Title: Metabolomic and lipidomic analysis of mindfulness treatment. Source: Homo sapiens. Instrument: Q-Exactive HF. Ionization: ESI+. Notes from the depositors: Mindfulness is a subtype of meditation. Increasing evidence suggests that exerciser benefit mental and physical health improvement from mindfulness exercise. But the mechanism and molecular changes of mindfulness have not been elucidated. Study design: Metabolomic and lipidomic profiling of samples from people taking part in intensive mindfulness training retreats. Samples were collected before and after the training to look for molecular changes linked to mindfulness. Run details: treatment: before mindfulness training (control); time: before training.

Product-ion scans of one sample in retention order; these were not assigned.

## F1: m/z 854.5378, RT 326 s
<mass>86.097 125.000 184.073 854.536</mass>
<rel_int>13 7 100 2</rel_int>

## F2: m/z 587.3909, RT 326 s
<mass>208.764 269.897 401.232 437.491 541.853 587.390</mass>
<rel_int>16 5 5 6 6 100</rel_int>

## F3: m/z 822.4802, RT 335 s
<mass>119.955 184.073 207.829 219.175 324.240 599.670 822.475</mass>
<rel_int>5 19 28 8 5 5 100</rel_int>

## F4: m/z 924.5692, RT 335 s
<mass>119.011 203.141 205.157 216.099 219.174 242.078 277.336 296.724 328.088 384.150 488.237 661.900 697.700 706.400 924.565</mass>
<rel_int>4 7 4 5 90 7 3 3 4 7 33 4 3 14 100</rel_int>

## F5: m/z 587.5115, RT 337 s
<mass>250.177</mass>
<rel_int>100</rel_int>

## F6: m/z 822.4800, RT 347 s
<mass>84.891 86.097 149.887 184.073 219.170 309.704 364.920 592.622 644.116 673.939 822.478</mass>
<rel_int>4 8 5 39 7 5 5 5 5 6 100</rel_int>

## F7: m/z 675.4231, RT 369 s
<mass>60.081 86.097 87.100 125.000 184.073 185.076 186.077 208.805 675.415</mass>
<rel_int>3 15 4 10 100 32 14 2 14</rel_int>

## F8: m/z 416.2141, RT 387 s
<mass>50.957 89.060 119.085 120.089 198.083 202.162 207.197 207.220 293.978</mass>
<rel_int>3 3 100 54 3 3 6 11 3</rel_int>

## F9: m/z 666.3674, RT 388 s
<mass>119.084 147.117 207.234 207.256 223.052 279.114 335.173 433.149 509.180 621.308 666.362</mass>
<rel_int>7 9 19 20 26 12 7 11 12 100 24</rel_int>

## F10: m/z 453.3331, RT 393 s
<mass>85.028 187.036 206.900 453.331</mass>
<rel_int>3 100 19 77</rel_int>

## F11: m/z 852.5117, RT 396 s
<mass>106.013 106.970 133.965 184.073 203.143 219.174 328.091 384.153 416.180 434.266 513.464 852.514</mass>
<rel_int>6 6 6 26 9 100 9 12 22 6 6 58</rel_int>

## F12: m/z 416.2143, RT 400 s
<mass>87.964 89.060 119.085 120.089 140.996 207.214</mass>
<rel_int>3 4 100 66 4 26</rel_int>

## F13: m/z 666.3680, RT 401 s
<mass>57.070 74.916 74.921 89.966 147.116 223.051 279.114 289.924 433.145 453.127 509.182 621.309 666.365</mass>
<rel_int>9 6 5 6 12 24 8 6 13 7 13 100 12</rel_int>

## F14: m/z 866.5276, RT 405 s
<mass>203.142 219.174 293.179 384.152 430.196 600.776 648.362 866.531</mass>
<rel_int>9 100 7 9 54 6 10 57</rel_int>

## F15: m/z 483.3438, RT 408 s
<mass>89.060 121.065 206.858 206.882 370.022 483.344</mass>
<rel_int>6 6 33 12 6 100</rel_int>

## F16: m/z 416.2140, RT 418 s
<mass>59.080 73.029 119.085 120.089 135.022 207.203</mass>
<rel_int>4 4 100 62 4 20</rel_int>

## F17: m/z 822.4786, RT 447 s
<mass>60.081 86.097 125.000 151.901 184.073 786.017 822.479</mass>
<rel_int>4 21 12 3 100 3 14</rel_int>

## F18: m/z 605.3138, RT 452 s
<mass>53.039 75.000 89.015 117.010 206.884 347.176 575.302 605.313</mass>
<rel_int>3 12 3 100 10 2 22 40</rel_int>

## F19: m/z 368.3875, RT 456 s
<mass>60.081 71.086 97.100 130.159 312.325 312.817 368.387</mass>
<rel_int>3 3 2 14 12 2 100</rel_int>

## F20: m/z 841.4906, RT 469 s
<mass>83.049 95.862 102.139 117.982 163.112 167.965 203.143 219.174 274.949 326.775 368.030 699.267 837.022 841.489</mass>
<rel_int>29 5 5 5 11 6 6 100 6 6 7 6 6 54</rel_int>

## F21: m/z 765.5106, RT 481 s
<mass>71.073 86.097 125.000 146.981 184.073 185.076 207.060 514.378 514.459 638.451 697.404 697.526 697.740</mass>
<rel_int>5 65 5 39 85 8 25 5 100 27 5 82 4</rel_int>

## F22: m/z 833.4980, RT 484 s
<mass>71.073 86.097 87.100 124.999 146.982 184.073 185.076 186.077 514.458 638.450 697.524</mass>
<rel_int>3 49 7 12 22 100 30 23 69 17 80</rel_int>

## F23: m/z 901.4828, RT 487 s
<mass>86.096 146.982 211.260 349.799 514.460 638.449 697.522</mass>
<rel_int>27 17 4 5 63 26 100</rel_int>

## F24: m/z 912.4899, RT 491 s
<mass>86.097 146.981 571.465 593.451 717.447 776.518</mass>
<rel_int>29 44 7 42 6 100</rel_int>

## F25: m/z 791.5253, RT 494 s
<mass>71.073 86.097 125.000 146.981 184.073 185.076 262.252 280.261 500.481 518.492 540.474 664.466 723.540</mass>
<rel_int>9 54 7 39 71 8 3 2 3 2 98 20 100</rel_int>

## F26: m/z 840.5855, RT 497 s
<mass>86.097 124.999 184.073 840.585</mass>
<rel_int>19 12 100 10</rel_int>

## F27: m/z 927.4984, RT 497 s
<mass>65.892 86.097 112.951 146.981 304.268 530.226 540.473 659.603 664.466 723.538 791.533 903.273</mass>
<rel_int>3 26 4 24 4 4 76 4 27 100 5 5</rel_int>

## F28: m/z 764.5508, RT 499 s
<mass>60.081 86.097 125.000 146.981 184.073 207.221 764.552</mass>
<rel_int>3 16 8 6 100 11 8</rel_int>

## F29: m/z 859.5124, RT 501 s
<mass>71.074 86.097 146.982 184.073 500.480 540.474 664.463 723.540</mass>
<rel_int>3 37 29 12 3 100 18 99</rel_int>

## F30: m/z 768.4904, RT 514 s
<mass>71.073 86.097 124.999 162.956 184.073 709.415 768.490</mass>
<rel_int>2 23 10 6 100 7 14</rel_int>

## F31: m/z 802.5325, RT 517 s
<mass>67.055 69.070 71.073 79.055 81.070 83.086 86.097 91.054 93.070 95.086 97.101 105.070 107.085 119.085 121.101 124.999 135.116 146.981 184.073 185.077 219.174 220.177 311.256 489.237 619.469 743.459 802.530</mass>
<rel_int>11 8 11 8 12 8 79 9 7 9 2 3 3 6 3 7 3 100 69 4 30 12 10 3 43 27 84</rel_int>

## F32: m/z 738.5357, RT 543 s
<mass>60.081 86.097 125.000 184.073 206.823 597.482 738.535</mass>
<rel_int>3 17 7 100 11 6 9</rel_int>

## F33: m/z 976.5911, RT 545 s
<mass>86.097 125.000 184.073 782.568</mass>
<rel_int>19 7 100 27</rel_int>

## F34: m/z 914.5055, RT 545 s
<mass>86.097 103.895 115.887 146.981 264.773 498.849 522.905 573.482 595.471 778.531</mass>
<rel_int>33 6 6 69 5 6 6 10 11 100</rel_int>

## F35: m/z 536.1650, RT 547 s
<mass>73.047 91.058 117.947 149.045 167.056 281.050 283.029 299.060 308.943 344.975 415.035 430.884 503.106</mass>
<rel_int>20 22 4 30 34 28 16 100 5 15 6 4 16</rel_int>

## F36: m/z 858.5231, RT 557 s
<mass>60.081 86.097 125.000 146.981 184.073 607.467 790.532</mass>
<rel_int>2 26 9 10 100 10 13</rel_int>

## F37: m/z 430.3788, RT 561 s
<mass>121.065 136.088 137.096 164.083 165.091 166.095 205.122 430.379</mass>
<rel_int>3 7 5 40 94 3 8 100</rel_int>

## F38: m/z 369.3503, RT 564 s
<mass>57.070 67.055 69.070 81.070 83.086 93.070 95.086 99.965 105.070 107.085 109.101 111.117 119.086 121.101 123.117 133.101 135.116 147.117 149.132 149.186 161.132 163.147 168.852 169.966 175.147 189.163 203.179 205.196 215.178 231.093 233.227 257.225 259.243 287.273 313.121 369.349</mass>
<rel_int>4 6 13 27 11 6 28 3 7 7 22 4 6 5 12 7 22 27 12 3 26 4 3 3 12 4 3 3 7 3 4 3 4 4 4 100</rel_int>

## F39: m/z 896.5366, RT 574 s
<mass>62.891 71.074 85.101 86.097 91.054 93.070 95.085 146.981 248.273 539.915 623.496 645.484 769.476 828.549</mass>
<rel_int>2 3 3 42 4 3 5 59 2 2 10 68 5 100</rel_int>

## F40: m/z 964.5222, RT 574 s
<mass>81.070 86.097 91.055 95.086 105.070 146.981 212.268 401.915 436.275 623.501 645.482 769.480 828.549 950.728</mass>
<rel_int>3 30 5 3 3 50 2 2 2 3 55 13 100 2</rel_int>
